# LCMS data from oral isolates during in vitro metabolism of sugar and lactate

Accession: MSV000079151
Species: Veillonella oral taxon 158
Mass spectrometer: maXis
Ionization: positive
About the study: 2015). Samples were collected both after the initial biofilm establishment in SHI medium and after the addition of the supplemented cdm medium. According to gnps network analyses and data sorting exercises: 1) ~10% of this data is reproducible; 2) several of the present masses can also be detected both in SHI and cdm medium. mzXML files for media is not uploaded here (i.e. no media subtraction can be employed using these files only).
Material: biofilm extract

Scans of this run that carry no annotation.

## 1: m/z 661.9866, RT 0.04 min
659.981 | 100; 496.275 | 20; 640.998 | 16; 392.224 | 15; 494.256 | 15; 279.098 | 13; 495.252 | 12; 591.702 | 12; 441.294 | 11; 633.522 | 11; 485.674 | 10; 252.045 | 9; 287.864 | 8; 507.358 | 7; 549.690 | 7

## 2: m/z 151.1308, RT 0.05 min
135.104 | 100; 136.106 | 21; 134.096 | 18; 151.132 | 18; 120.080 | 16; 132.003 | 7; 106.063 | 6; 124.015 | 6; 134.939 | 5; 99.990 | 5; 149.111 | 5; 148.106 | 5; 110.006 | 4; 111.010 | 4; 132.078 | 4; 136.983 | 3; 135.926 | 3; 135.949 | 2

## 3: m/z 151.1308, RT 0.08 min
135.103 | 100; 134.097 | 29; 151.131 | 19; 136.106 | 10; 120.081 | 8; 128.986 | 6; 106.065 | 6; 137.107 | 4; 117.082 | 4; 121.091 | 4; 132.005 | 4; 93.073 | 3; 117.054 | 3; 122.092 | 3; 132.085 | 3; 124.057 | 3; 123.068 | 3; 110.006 | 3; 134.944 | 3; 133.947 | 3; 119.009 | 3; 128.020 | 3

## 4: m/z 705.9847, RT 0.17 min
644.009 | 100; 705.978 | 33; 645.007 | 15; 602.018 | 12; 393.083 | 11; 455.117 | 11; 570.245 | 11; 133.967 | 11; 684.875 | 11; 451.359 | 10; 531.404 | 10; 540.007 | 9; 530.422 | 9; 614.871 | 9; 608.968 | 8; 454.871 | 8; 598.834 | 8; 687.017 | 8; 248.977 | 8; 402.810 | 7; 586.861 | 7; 603.023 | 7

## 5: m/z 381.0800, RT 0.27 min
381.079 | 100; 174.937 | 13; 180.897 | 12; 140.068 | 10; 196.869 | 10; 270.871 | 8; 112.900 | 7; 276.819 | 7; 172.922 | 6; 186.912 | 6; 219.078 | 6; 297.966 | 6; 135.984 | 5; 196.981 | 5; 338.859 | 5; 122.070 | 5; 176.936 | 5; 114.892 | 5; 337.172 | 5; 220.895 | 5; 207.042 | 5; 242.926 | 5

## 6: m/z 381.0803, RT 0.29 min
381.080 | 100; 135.002 | 18; 140.067 | 17; 270.981 | 11; 202.877 | 10; 336.151 | 10; 315.000 | 9; 210.938 | 9; 219.076 | 8; 313.083 | 8; 151.001 | 8; 154.976 | 8; 166.955 | 8; 177.060 | 8; 106.951 | 7; 314.081 | 7; 198.878 | 7; 152.974 | 7; 180.897 | 7; 163.051 | 6; 170.944 | 6; 151.995 | 6

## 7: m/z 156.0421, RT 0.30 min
156.042 | 100; 112.051 | 22; 130.064 | 11; 110.070 | 10; 138.048 | 9; 140.913 | 8

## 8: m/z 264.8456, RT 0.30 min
150.976 | 100; 135.003 | 30; 144.048 | 29; 122.072 | 18; 152.974 | 10; 263.013 | 9; 209.034 | 7; 207.048 | 6; 151.976 | 6; 191.019 | 6; 204.951 | 6; 124.938 | 6; 164.933 | 6; 224.882 | 6; 237.025 | 6; 178.002 | 5; 201.006 | 5; 208.005 | 5; 123.075 | 5; 177.055 | 5; 118.081 | 5; 177.013 | 5

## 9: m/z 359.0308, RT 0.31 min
135.002 | 100; 247.015 | 40; 359.030 | 27; 180.895 | 13; 164.927 | 11; 322.835 | 8; 180.911 | 7; 136.005 | 7; 145.044 | 7; 214.001 | 7; 280.880 | 7; 134.025 | 6; 122.026 | 6; 247.070 | 6; 148.960 | 6; 198.902 | 6; 199.894 | 6; 223.053 | 6; 150.975 | 6; 202.891 | 6; 314.080 | 6; 262.128 | 5

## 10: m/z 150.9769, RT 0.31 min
135.103 | 100; 134.096 | 24; 120.080 | 5; 136.107 | 5; 122.094 | 4; 70.085 | 4; 119.019 | 4; 102.056 | 3; 121.082 | 3; 135.061 | 3; 106.065 | 3; 107.071 | 3; 133.033 | 3; 94.064 | 2; 93.028 | 2; 137.109 | 2

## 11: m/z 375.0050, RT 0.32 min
164.928 | 100; 284.890 | 71; 150.977 | 29; 266.876 | 28; 373.006 | 16; 304.914 | 15; 180.903 | 13; 145.970 | 12; 116.031 | 12; 286.902 | 12; 181.004 | 12; 312.970 | 12; 196.872 | 11; 262.035 | 11; 336.811 | 11; 194.961 | 11; 190.989 | 10; 118.085 | 10; 226.982 | 10; 250.915 | 10; 112.895 | 10; 209.999 | 10

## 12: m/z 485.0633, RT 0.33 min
365.105 | 100; 203.051 | 16; 142.947 | 12; 185.044 | 12; 180.905 | 10; 485.063 | 9; 342.998 | 8; 285.005 | 8; 317.968 | 8; 244.877 | 7; 306.864 | 7; 196.903 | 7; 390.169 | 6; 209.097 | 6; 196.867 | 6; 126.980 | 6; 245.045 | 6; 275.996 | 6; 467.789 | 6; 324.872 | 6; 199.973 | 6; 278.862 | 6

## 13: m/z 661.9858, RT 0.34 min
659.981 | 100; 365.104 | 56; 661.995 | 34; 322.949 | 24; 364.993 | 16; 366.100 | 13; 426.766 | 13; 572.891 | 13; 150.977 | 12; 304.824 | 12; 196.872 | 12; 275.912 | 12; 319.013 | 12; 386.834 | 12; 658.943 | 12; 318.909 | 12; 385.958 | 12; 593.746 | 12; 164.927 | 11; 219.085 | 11; 591.939 | 11; 180.902 | 11

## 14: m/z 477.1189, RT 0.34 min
365.107 | 100; 164.932 | 40; 203.052 | 22; 135.002 | 19; 186.915 | 16; 180.896 | 15; 477.117 | 15; 316.998 | 15; 298.884 | 14; 416.001 | 14; 388.959 | 14; 136.930 | 13; 153.984 | 13; 356.981 | 13; 242.014 | 13; 291.016 | 13; 152.036 | 12; 176.029 | 12; 347.026 | 12; 361.991 | 12; 225.044 | 12; 366.107 | 12

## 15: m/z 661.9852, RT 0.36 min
659.982 | 100; 365.103 | 13; 324.058 | 8; 380.958 | 7; 661.981 | 7; 400.225 | 7; 135.004 | 7; 231.048 | 7; 467.957 | 7; 555.866 | 6; 612.928 | 6; 165.922 | 6; 464.974 | 6; 470.846 | 6; 530.927 | 6; 164.927 | 6; 244.139 | 6; 270.111 | 6; 484.845 | 6; 158.925 | 6; 180.905 | 6; 418.156 | 6

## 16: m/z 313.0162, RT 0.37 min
148.005 | 100; 241.029 | 70; 191.996 | 63; 313.016 | 54; 120.012 | 53; 223.017 | 44; 192.034 | 35; 223.974 | 30; 178.001 | 27; 270.026 | 27; 131.958 | 24; 151.983 | 21; 101.999 | 21; 267.009 | 21; 161.968 | 19; 207.997 | 19; 198.972 | 17; 145.991 | 17; 205.995 | 17; 163.970 | 16; 142.949 | 16; 146.021 | 16

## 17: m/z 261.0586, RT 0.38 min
261.058 | 100; 229.032 | 25; 237.026 | 23; 243.049 | 22; 191.023 | 19; 148.017 | 18; 188.037 | 18; 189.016 | 17; 255.033 | 17; 248.098 | 16; 200.037 | 15; 184.050 | 15; 214.027 | 15; 172.093 | 14; 231.129 | 14; 154.946 | 14; 218.976 | 14; 241.002 | 14; 111.008 | 13; 136.930 | 13; 102.050 | 13; 164.916 | 13

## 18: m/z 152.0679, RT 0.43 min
150.127 | 100; 135.103 | 54; 120.081 | 9; 134.096 | 9; 119.016 | 7; 136.107 | 6; 104.052 | 4; 119.076 | 4; 128.025 | 4; 111.979 | 4; 130.018 | 4; 133.030 | 3; 103.055 | 3; 110.972 | 3; 116.991 | 3; 130.046 | 3; 132.003 | 3; 130.980 | 3; 126.048 | 3; 117.054 | 3; 136.079 | 2; 148.113 | 2

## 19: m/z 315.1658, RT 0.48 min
187.109 | 100; 154.943 | 37; 244.971 | 25; 179.976 | 24; 226.962 | 22; 315.161 | 21; 242.043 | 19; 243.934 | 18; 182.081 | 17; 190.071 | 17; 286.976 | 16; 244.129 | 16; 218.052 | 16; 140.084 | 15; 143.016 | 15; 136.928 | 15; 268.051 | 15; 101.073 | 15; 170.067 | 14; 180.967 | 14; 186.091 | 14; 214.001 | 14

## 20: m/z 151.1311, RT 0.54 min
135.103 | 100; 134.096 | 31; 151.130 | 21; 136.107 | 13; 120.080 | 9; 128.985 | 6; 110.974 | 6; 106.064 | 5; 132.001 | 5; 109.087 | 5; 107.074 | 4; 110.014 | 4; 101.005 | 4; 128.019 | 4; 148.113 | 4; 118.917 | 3; 120.018 | 3; 122.094 | 3; 130.999 | 3; 91.054 | 3; 118.061 | 3; 123.105 | 3

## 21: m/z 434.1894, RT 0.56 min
434.188 | 100; 169.096 | 24; 127.084 | 17; 201.072 | 13; 240.172 | 12; 200.082 | 10; 155.139 | 10; 222.946 | 10; 159.068 | 10; 211.073 | 9; 240.079 | 9; 317.060 | 9; 333.222 | 9; 275.076 | 9; 113.113 | 8; 140.113 | 8; 266.103 | 8; 418.855 | 8; 258.200 | 8; 305.119 | 8; 126.098 | 8; 198.970 | 8

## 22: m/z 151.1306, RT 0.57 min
135.103 | 100; 134.096 | 33; 151.130 | 29; 136.108 | 25; 148.113 | 9; 128.025 | 6; 101.025 | 5; 110.010 | 5; 114.968 | 5; 96.999 | 5; 121.080 | 5; 135.003 | 4; 139.059 | 4; 118.070 | 4; 123.061 | 4; 149.113 | 4; 117.069 | 4; 124.072 | 4; 149.072 | 4; 106.064 | 4; 137.118 | 4; 99.993 | 4

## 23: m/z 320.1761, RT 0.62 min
249.142 | 100; 175.125 | 25; 255.955 | 19; 261.120 | 19; 258.106 | 18; 220.082 | 18; 178.076 | 17; 233.127 | 17; 259.005 | 17; 162.985 | 17; 228.962 | 17; 283.132 | 17; 313.167 | 16; 213.143 | 16; 320.175 | 16; 148.075 | 16; 271.005 | 16; 197.020 | 15; 315.192 | 15; 182.076 | 14; 127.083 | 14; 284.087 | 14

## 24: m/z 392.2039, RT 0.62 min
320.177 | 100; 320.680 | 28; 321.178 | 22; 117.067 | 21; 301.181 | 13; 244.161 | 12; 334.179 | 12; 149.022 | 11; 226.150 | 10; 171.075 | 9; 334.675 | 8; 348.996 | 8; 143.080 | 8; 308.165 | 8; 345.075 | 7; 227.158 | 7; 383.195 | 7; 194.961 | 7; 230.138 | 7; 383.701 | 7; 209.135 | 7; 144.060 | 6

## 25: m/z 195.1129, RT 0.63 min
151.032 | 100; 137.016 | 50; 154.941 | 20; 112.084 | 17; 135.002 | 16; 113.940 | 15; 125.018 | 14; 156.994 | 14; 195.113 | 14; 118.917 | 14; 133.009 | 14; 123.121 | 13; 176.029 | 13; 115.041 | 13; 145.070 | 13; 164.975 | 13; 124.985 | 12; 136.929 | 12; 141.978 | 12; 124.109 | 12; 152.063 | 11; 174.995 | 11

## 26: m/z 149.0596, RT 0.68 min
135.104 | 100; 134.096 | 39; 132.002 | 18; 120.080 | 13; 104.060 | 12; 136.107 | 11; 103.053 | 10; 115.053 | 6; 117.067 | 6; 110.006 | 5; 138.965 | 5; 124.017 | 4; 105.055 | 4; 116.978 | 4; 107.047 | 3; 110.972 | 3; 135.888 | 2; 137.108 | 2

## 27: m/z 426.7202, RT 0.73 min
362.688 | 100; 363.189 | 25; 143.078 | 23; 284.107 | 19; 372.982 | 18; 101.074 | 17; 129.072 | 17; 194.956 | 17; 410.204 | 17; 182.082 | 17; 420.160 | 16; 410.664 | 15; 417.708 | 15; 226.116 | 15; 312.169 | 14; 380.965 | 14; 245.079 | 14; 307.048 | 14; 361.132 | 14; 121.038 | 13; 346.018 | 13; 363.693 | 13

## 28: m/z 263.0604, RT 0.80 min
237.027 | 100; 185.041 | 84; 219.015 | 83; 128.984 | 60; 173.012 | 41; 191.024 | 41; 155.027 | 39; 146.023 | 31; 255.036 | 29; 200.043 | 23; 146.996 | 22; 165.005 | 17; 182.030 | 15; 216.122 | 14; 209.034 | 12; 164.034 | 12; 238.031 | 11; 145.019 | 10; 100.992 | 8; 186.043 | 8; 128.023 | 8; 174.992 | 7

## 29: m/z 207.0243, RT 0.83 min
135.003 | 100; 207.023 | 23; 181.095 | 20; 183.977 | 14; 154.988 | 13; 159.990 | 13; 183.020 | 10; 146.996 | 10; 161.097 | 9; 128.985 | 9; 198.061 | 8; 136.002 | 7; 160.078 | 7; 135.140 | 6; 134.980 | 5; 119.968 | 5

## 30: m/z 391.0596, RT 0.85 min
207.024 | 100; 219.020 | 63; 135.003 | 62; 237.023 | 59; 225.035 | 51; 173.018 | 44; 391.054 | 43; 263.060 | 40; 297.056 | 38; 179.029 | 30; 155.010 | 24; 177.035 | 23; 191.035 | 23; 197.040 | 23; 205.029 | 23; 227.046 | 22; 319.036 | 21; 199.037 | 20; 172.969 | 18; 291.037 | 18; 164.035 | 17; 171.116 | 17
